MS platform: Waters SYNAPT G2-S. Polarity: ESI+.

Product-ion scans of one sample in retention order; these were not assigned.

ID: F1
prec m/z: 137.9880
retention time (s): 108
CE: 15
No.|mass|Intensity
1|96.9619|339
2|98.9626|999
3|99.9653|285
4|100.9556|482
5|113.9644|268

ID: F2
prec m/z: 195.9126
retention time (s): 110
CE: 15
No.|mass|Intensity
1|59.0477|543
2|102.9711|454
3|130.9794|484
4|134.0962|999
5|138.8886|484
6|157.9901|908

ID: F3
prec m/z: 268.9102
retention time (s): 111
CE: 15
No.|mass|Intensity
1|72.9371|343
2|93.0038|211
3|119.0331|306
4|120.1583|261
5|132.9064|999
6|137.8371|365
7|150.9152|700
8|168.9276|262
9|185.8811|270
10|185.9258|270
11|189.9496|292
12|191.9367|401
13|193.9403|211
14|196.9695|321
15|210.8834|649
16|211.8837|323
17|223.9700|255
18|238.2974|218

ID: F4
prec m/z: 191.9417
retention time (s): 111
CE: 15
No.|mass|Intensity
1|85.0894|103
2|107.0497|999
3|121.9546|195
4|132.9039|799
5|135.0456|237
6|150.9152|268
7|169.9194|109

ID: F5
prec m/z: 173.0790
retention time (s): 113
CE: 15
No.|mass|Intensity
1|72.9370|378
2|112.9583|510
3|130.9822|347
4|131.0695|367
5|134.9421|652
6|138.9518|999
7|157.9808|469

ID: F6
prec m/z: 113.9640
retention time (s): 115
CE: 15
No.|mass|Intensity
1|57.9645|999
2|63.8960|856
3|63.9450|897
4|65.0874|612
5|80.9312|483
6|113.9634|674

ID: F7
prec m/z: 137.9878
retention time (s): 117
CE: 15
No.|mass|Intensity
1|54.2846|426
2|69.5752|639
3|97.9600|298
4|98.9595|999
5|115.0556|618

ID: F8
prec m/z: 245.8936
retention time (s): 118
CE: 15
No.|mass|Intensity
1|71.9277|146
2|104.9629|155
3|117.9363|146
4|119.0357|129
5|124.0877|144
6|125.0292|215
7|130.9055|121
8|136.1599|129
9|142.8729|172
10|149.9082|999
11|150.9113|310
12|158.8881|190
13|160.1690|160
14|173.0271|181
15|182.0846|224
16|185.0393|138
17|190.0655|396
18|218.0663|155

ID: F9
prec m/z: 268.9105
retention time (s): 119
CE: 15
No.|mass|Intensity
1|68.9994|246
2|132.9032|825
3|149.9060|236
4|150.9146|999
5|155.9996|278
6|157.8869|254
7|160.9250|238
8|172.8634|333
9|174.2191|563
10|190.9340|571
11|191.9456|293
12|194.1947|262
13|203.9737|317
14|210.1100|222
15|210.8832|492
16|212.8709|341
17|220.7861|333
18|253.2421|468

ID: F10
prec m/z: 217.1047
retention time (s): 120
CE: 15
No.|mass|Intensity
1|70.9465|242
2|71.9544|153
3|82.9805|411
4|84.9606|153
5|115.9599|193
6|116.9315|290
7|118.9221|395
8|119.0352|185
9|132.9085|169
10|140.0313|564
11|146.8750|201
12|150.0520|242
13|156.0661|167
14|156.9739|201
15|164.1068|177
16|176.0357|250
17|178.9118|169
18|217.1030|999

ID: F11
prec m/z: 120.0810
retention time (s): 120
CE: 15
No.|mass|Intensity
1|86.5023|999

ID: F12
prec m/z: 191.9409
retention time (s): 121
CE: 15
No.|mass|Intensity
1|84.9600|250
2|88.9527|302
3|96.9614|197
4|106.9470|210
5|107.0479|552
6|113.9634|366
7|116.9680|408
8|117.1231|184
9|133.9019|302
10|144.8698|999
11|148.9048|276
12|150.9161|289
13|152.9199|197
14|158.8992|197

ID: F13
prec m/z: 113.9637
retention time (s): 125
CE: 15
No.|mass|Intensity
1|90.0484|999

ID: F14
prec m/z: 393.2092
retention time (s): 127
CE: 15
No.|mass|Intensity
1|222.1660|7
2|330.0809|6
3|393.2097|999

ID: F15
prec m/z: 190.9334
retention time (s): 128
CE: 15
No.|mass|Intensity
1|108.0553|398
2|116.9671|477
3|117.0502|380
4|119.0682|440
5|120.9999|739
6|132.9061|434
7|134.8930|340
8|135.0448|999
9|144.0453|320
10|171.8565|420
11|172.0698|519
12|183.8399|500

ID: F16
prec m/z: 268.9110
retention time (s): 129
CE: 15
No.|mass|Intensity
1|72.9385|616
2|111.1166|799
3|126.0629|516
4|132.9061|999
5|147.0827|682
6|149.9788|400
7|167.0203|466
8|167.9190|450
9|172.9662|932
10|173.8709|533
11|182.9194|350
12|187.8768|516
13|194.9065|366
14|196.8394|433
15|211.8837|466
16|216.1456|433
17|242.2986|433
18|265.9867|782

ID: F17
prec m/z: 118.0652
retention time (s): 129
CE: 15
No.|mass|Intensity
1|59.0729|999

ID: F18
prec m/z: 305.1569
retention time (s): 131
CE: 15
No.|mass|Intensity
1|116.8820|40
2|154.0366|37
3|187.8284|33
4|194.1595|53
5|195.0281|40
6|207.8806|120
7|209.8733|231
8|210.8701|55
9|210.8955|36
10|227.8845|73
11|228.8849|34
12|244.2072|38
13|250.8849|38
14|263.0117|68
15|266.9186|38
16|270.7382|50
17|298.0261|42
18|305.1560|999

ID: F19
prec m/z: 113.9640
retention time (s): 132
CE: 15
No.|mass|Intensity
1|57.4996|999
2|72.9380|666
3|82.5049|714

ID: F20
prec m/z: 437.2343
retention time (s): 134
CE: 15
No.|mass|Intensity
1|329.3270|5
2|378.8442|5
3|404.1315|6
4|437.2351|999

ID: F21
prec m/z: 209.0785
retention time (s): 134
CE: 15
No.|mass|Intensity
1|72.9358|199
2|100.9580|105
3|120.9520|200
4|132.9043|360
5|148.1115|340
6|149.9080|999
7|150.9030|215
8|150.9136|150
9|150.9189|190
10|153.9803|145
11|158.0915|95
12|167.0584|280
13|167.9178|156
14|168.9174|95
15|168.9252|145
16|168.9827|110
17|172.1546|150
18|177.0903|105

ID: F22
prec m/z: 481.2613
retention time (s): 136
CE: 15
No.|mass|Intensity
1|244.3678|10
2|481.2608|999

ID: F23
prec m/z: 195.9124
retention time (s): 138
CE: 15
No.|mass|Intensity
1|72.9406|999
2|107.0478|431
3|110.0706|548
4|113.9647|274
5|114.9315|331
6|116.9625|490
7|120.9544|431
8|124.8960|431
9|138.9611|294
10|165.9799|372

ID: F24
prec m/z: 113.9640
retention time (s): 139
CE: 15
No.|mass|Intensity
1|55.9962|366
2|83.9582|552
3|97.9219|366
4|98.9310|751
5|99.9725|289
6|101.1167|999
7|102.8763|443

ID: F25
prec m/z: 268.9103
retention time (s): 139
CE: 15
No.|mass|Intensity
1|100.9915|510
2|108.9601|434
3|123.9952|510
4|140.9821|373
5|152.0596|999
6|154.0550|433
7|155.0086|491
8|166.9299|521
9|166.9369|395
10|169.8692|604
11|172.8637|888
12|195.7868|661
13|204.1003|453
14|205.8959|529
15|208.1692|548
16|210.8783|623
17|215.0566|434
18|233.8278|434

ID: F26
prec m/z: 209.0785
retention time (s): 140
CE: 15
No.|mass|Intensity
1|120.9526|309
2|124.9682|275
3|125.9818|180
4|131.9260|532
5|132.0768|240
6|132.9016|608
7|132.9060|745
8|133.9071|137
9|149.9029|177
10|149.9094|999
11|150.9186|163
12|151.9114|155
13|167.0514|239
14|167.9177|747
15|168.9292|197
16|170.0940|215
17|186.8687|180
18|195.0933|206

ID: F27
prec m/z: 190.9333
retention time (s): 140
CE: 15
No.|mass|Intensity
1|87.9702|710
2|107.0507|868
3|116.0495|999
4|116.9837|762
5|130.1016|412
6|132.9036|782
7|134.8902|368
8|135.0464|917
9|137.9573|579
10|151.0304|605
11|159.0619|710
12|162.0540|841
13|168.9252|368

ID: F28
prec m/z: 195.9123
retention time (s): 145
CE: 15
No.|mass|Intensity
1|72.9378|176
2|82.9387|176
3|91.0542|200
4|108.0519|212
5|113.9618|999
6|118.9299|223
7|120.9565|294
8|128.9035|517
9|135.0443|353
10|138.9653|211
11|139.8908|364
12|156.0849|376
13|176.0586|270
14|191.8459|188

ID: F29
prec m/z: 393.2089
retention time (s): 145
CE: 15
No.|mass|Intensity
1|145.1912|444
2|150.0277|539
3|154.0106|238
4|176.1928|301
5|181.0700|238
6|193.1340|254
7|194.9912|270
8|204.1050|460
9|219.8019|238
10|246.2042|365
11|247.8513|299
12|254.8077|587
13|254.8428|301
14|270.8039|682
15|276.7954|444
16|311.8330|238
17|357.8398|301
18|393.2070|999

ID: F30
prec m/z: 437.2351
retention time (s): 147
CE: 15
No.|mass|Intensity
1|120.0793|5
2|134.1405|5
3|208.1084|6
4|228.0825|7
5|239.7300|6
6|282.7864|10
7|295.2589|5
8|309.9987|5
9|363.0394|10
10|378.3062|6
11|388.2971|11
12|402.8736|9
13|418.6819|5
14|426.1473|7
15|437.2346|999

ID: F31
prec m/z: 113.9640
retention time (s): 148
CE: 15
No.|mass|Intensity
1|75.7485|485
2|76.6671|400
3|84.0183|999

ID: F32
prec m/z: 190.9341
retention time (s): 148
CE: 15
No.|mass|Intensity
1|107.0489|214
2|120.9300|366
3|132.9025|259
4|133.0145|196
5|133.1684|161
6|135.0260|134
7|135.0453|999
8|145.0675|141
9|149.0968|196
10|173.0802|205
11|177.0487|143

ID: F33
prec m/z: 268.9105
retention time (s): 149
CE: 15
No.|mass|Intensity
1|60.9525|256
2|71.9289|282
3|97.9807|282
4|109.9811|397
5|130.9107|538
6|136.9963|291
7|141.9908|354
8|172.8579|282
9|180.9221|333
10|198.9278|435
11|204.8761|999
12|210.8805|334
13|210.8849|498
14|212.9157|269
15|221.8833|320
16|226.2176|333
17|233.0901|282
18|252.9316|256

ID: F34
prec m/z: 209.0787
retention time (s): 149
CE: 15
No.|mass|Intensity
1|98.9617|150
2|126.9870|140
3|132.8987|139
4|132.9038|880
5|138.0388|143
6|138.9679|192
7|143.0299|235
8|144.9936|212
9|149.9038|361
10|149.9075|999
11|150.9062|139
12|150.9130|175
13|151.9149|342
14|166.9310|121
15|167.9171|457
16|168.2129|114
17|169.9143|150
18|186.9388|164

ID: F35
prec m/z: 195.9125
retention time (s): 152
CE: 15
No.|mass|Intensity
1|71.9298|250
2|91.0550|496
3|120.0395|999
4|121.0175|660
5|140.9406|392
6|152.0618|268
7|158.9958|464
8|160.8170|553
9|165.0689|339
10|166.9883|428
11|167.9173|268
12|173.9212|250
13|176.8953|321
14|177.0461|268

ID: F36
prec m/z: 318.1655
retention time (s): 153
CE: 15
No.|mass|Intensity
1|110.9759|553
2|127.9691|595
3|151.8926|446
4|166.0849|595
5|190.9046|765
6|192.9407|404
7|206.8882|723
8|211.8901|446
9|212.0153|999
10|216.8885|510
11|217.8192|574
12|219.8363|765
13|221.8379|468
14|232.8315|595
15|245.0149|404
16|253.8453|680
17|261.8974|468
18|269.9688|553

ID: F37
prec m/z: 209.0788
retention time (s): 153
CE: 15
No.|mass|Intensity
1|84.9612|227
2|104.9565|269
3|105.0719|179
4|120.9551|205
5|126.9597|158
6|132.9016|383
7|134.8895|200
8|138.9650|434
9|139.0451|179
10|149.8979|122
11|149.9037|931
12|149.9081|739
13|150.9152|262
14|151.9019|165
15|163.1331|317
16|163.9557|269
17|167.9172|999
18|186.9286|338

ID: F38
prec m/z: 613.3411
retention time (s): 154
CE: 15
No.|mass|Intensity
1|193.0429|26
2|278.8893|19
3|347.2086|35
4|365.9895|33
5|375.7800|19
6|422.7611|31
7|434.2102|30
8|441.2540|43
9|466.7744|23
10|490.7547|21
11|505.2639|40
12|533.7040|31
13|539.6077|25
14|545.7836|24
15|550.7472|33
16|553.9637|25
17|577.5669|23
18|613.3359|999

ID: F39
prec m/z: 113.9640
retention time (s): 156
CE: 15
No.|mass|Intensity
1|52.6139|482
2|87.2939|551
3|97.6782|999
4|112.0268|585

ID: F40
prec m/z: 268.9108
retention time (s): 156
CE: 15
No.|mass|Intensity
1|83.0714|552
2|84.9604|415
3|124.1096|444
4|134.1011|555
5|149.9023|533
6|158.8911|577
7|165.9247|533
8|167.8716|459
9|168.9295|488
10|174.8980|511
11|191.9276|444
12|193.0138|355
13|198.9277|593
14|198.9325|584
15|208.8066|422
16|210.8828|666
17|227.9470|621
18|246.8991|999

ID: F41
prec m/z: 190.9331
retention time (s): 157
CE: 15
No.|mass|Intensity
1|71.0291|754
2|132.9010|726
3|135.0429|696
4|146.0628|605
5|149.0568|999

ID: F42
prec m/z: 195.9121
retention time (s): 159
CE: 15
No.|mass|Intensity
1|72.9382|500
2|107.0479|999
3|112.9555|875
4|118.9230|646
5|137.0596|470
6|140.0650|881
7|151.8876|441
8|156.9621|617
9|173.0499|558

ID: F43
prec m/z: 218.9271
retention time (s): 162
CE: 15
No.|mass|Intensity
1|66.9543|436
2|109.0876|381
3|115.0557|999
4|124.9522|363
5|133.9149|272
6|134.9210|418
7|136.9304|599
8|138.9618|381
9|143.0726|345
10|150.0368|272
11|150.9127|490
12|156.9567|708
13|156.9746|291
14|169.9318|309
15|190.9196|726
16|203.1263|309
17|204.1372|272

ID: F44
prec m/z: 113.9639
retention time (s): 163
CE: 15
No.|mass|Intensity
1|53.9820|446
2|59.9022|577
3|69.9235|358
4|73.9929|999
5|78.9313|452
6|79.0730|543
7|90.1273|637
8|92.0734|415
9|98.0389|659
10|102.9220|509
11|103.0905|509
12|111.8525|584

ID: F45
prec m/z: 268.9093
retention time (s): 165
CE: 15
No.|mass|Intensity
1|114.9599|999
2|127.8630|432
3|128.0641|230
4|132.9033|311
5|132.9085|310
6|141.0807|257
7|145.0179|297
8|145.9134|283
9|151.1080|230
10|179.9078|554
11|185.9280|270
12|190.9298|297
13|191.9295|230
14|192.8855|324
15|194.0651|378
16|214.1234|257
17|228.8847|283
18|229.8639|324

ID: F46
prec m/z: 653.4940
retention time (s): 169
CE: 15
No.|mass|Intensity
1|61.0738|675
2|84.0817|934
3|181.0176|999
4|210.0899|285
5|259.1070|753
6|285.1552|480
7|332.4086|272
8|371.1605|415
9|376.1714|454
10|377.3613|661
11|384.7856|480
12|442.2249|337
13|452.1537|298
14|490.7735|428
15|530.8218|350
16|564.6772|272
17|618.4693|298
18|629.7764|298

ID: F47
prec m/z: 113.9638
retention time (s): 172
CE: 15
No.|mass|Intensity
1|78.5274|999

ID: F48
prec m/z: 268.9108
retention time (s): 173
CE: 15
No.|mass|Intensity
1|74.0963|559
2|113.0623|596
3|113.0809|519
4|130.0872|999
5|130.8955|539
6|132.9014|779
7|142.0780|559
8|149.9084|599
9|167.8743|519
10|182.9252|500
11|182.9343|657
12|182.9395|510
13|185.0090|599
14|186.8821|879
15|186.9012|739
16|209.8873|539
17|209.9443|559
18|210.8773|779

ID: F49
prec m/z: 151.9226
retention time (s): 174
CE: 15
No.|mass|Intensity
1|113.9643|789
2|116.0200|736
3|119.0605|999

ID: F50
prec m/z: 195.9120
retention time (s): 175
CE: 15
No.|mass|Intensity
1|65.0329|518
2|83.9429|314
3|90.0335|389
4|98.9408|296
5|103.1194|421
6|105.8969|278
7|113.9612|296
8|115.8780|278
9|118.9196|278
10|122.9436|493
11|135.0482|999
12|137.0089|721
13|138.9500|351
14|139.9192|278
15|145.0198|555
16|163.0111|420
17|170.9007|332
18|188.9478|278

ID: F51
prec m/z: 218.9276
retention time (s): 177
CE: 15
No.|mass|Intensity
1|72.9396|725
2|108.9751|431
3|118.9208|701
4|130.9093|274
5|131.9011|294
6|132.9055|940
7|133.0649|490
8|136.9317|999
9|138.0008|588
10|138.9662|588
11|140.9255|411
12|143.0710|725
13|161.9797|627
14|168.9259|392
15|176.0649|294
16|176.0957|450
17|176.9999|392
18|198.0401|548

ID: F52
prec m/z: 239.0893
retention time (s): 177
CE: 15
No.|mass|Intensity
1|53.0354|489
2|55.9343|225
3|68.9837|186
4|110.0388|209
5|124.8958|147
6|133.9121|434
7|141.0132|155
8|150.9166|147
9|151.9055|442
10|152.9121|302
11|156.8892|999
12|160.9158|535
13|167.9333|256
14|183.9214|209
15|187.9038|178
16|197.9102|225
17|205.9419|171
18|236.8591|186

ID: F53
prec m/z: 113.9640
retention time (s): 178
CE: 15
No.|mass|Intensity
1|64.0410|758
2|87.0528|999
3|89.0767|517
4|92.0290|758
5|106.0226|827

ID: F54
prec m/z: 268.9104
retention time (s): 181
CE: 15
No.|mass|Intensity
1|63.9387|315
2|72.9380|421
3|81.0342|260
4|96.9568|263
5|110.9701|315
6|112.9659|263
7|134.9459|486
8|139.8632|289
9|141.9691|421
10|156.9810|618
11|164.9215|223
12|185.9256|342
13|190.9750|237
14|194.0716|250
15|195.0358|289
16|196.9805|565
17|209.8713|999
18|210.8764|486

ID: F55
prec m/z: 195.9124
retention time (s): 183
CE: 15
No.|mass|Intensity
1|55.9248|535
2|91.0530|445
3|96.9624|410
4|98.9609|551
5|98.9870|459
6|120.9504|408
7|120.9547|999
8|120.9710|623
9|145.8978|392
10|149.8108|891
11|156.9750|819
12|160.8447|392
13|164.1797|641
14|175.0918|837
15|178.9064|428
16|182.0717|407
17|189.8622|659
18|192.1153|606

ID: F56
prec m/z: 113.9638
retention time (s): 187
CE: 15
No.|mass|Intensity
1|75.9747|999
2|90.0733|601
3|92.0176|454
4|94.9071|442
5|102.8509|562

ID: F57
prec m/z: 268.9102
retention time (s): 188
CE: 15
No.|mass|Intensity
1|113.9774|215
2|126.8798|157
3|132.9011|274
4|133.0075|284
5|140.8954|166
6|143.0161|192
7|148.9200|165
8|167.8725|215
9|168.9350|401
10|174.9375|245
11|181.9234|235
12|184.9460|196
13|186.1137|313
14|188.8546|233
15|193.0494|176
16|210.8814|999
17|215.8772|323
18|234.7847|294

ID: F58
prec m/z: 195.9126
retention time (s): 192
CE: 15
No.|mass|Intensity
1|54.0825|643
2|94.9668|342
3|96.9609|479
4|100.0973|205
5|113.9641|999
6|117.9358|246
7|120.9530|260
8|140.0598|246
9|142.9057|260
10|156.9753|192
11|158.9599|329
12|176.8983|219
13|189.0983|260

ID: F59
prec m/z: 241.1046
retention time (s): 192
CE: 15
No.|mass|Intensity
1|84.0442|427
2|132.9041|999
3|132.9574|365
4|149.9069|349
5|152.9853|539
6|156.8874|950
7|161.2081|265
8|164.1954|270
9|177.1577|380
10|190.9345|301

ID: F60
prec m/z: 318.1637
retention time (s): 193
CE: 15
No.|mass|Intensity
1|110.9866|375
2|128.8706|974
3|133.9058|624
4|149.9097|400
5|162.9233|350
6|170.9094|649
7|171.8644|425
8|209.8776|999
9|228.8803|375
10|230.1476|375
11|236.8923|500
12|247.0262|524
13|263.9076|649
14|267.2794|649
15|307.7195|674
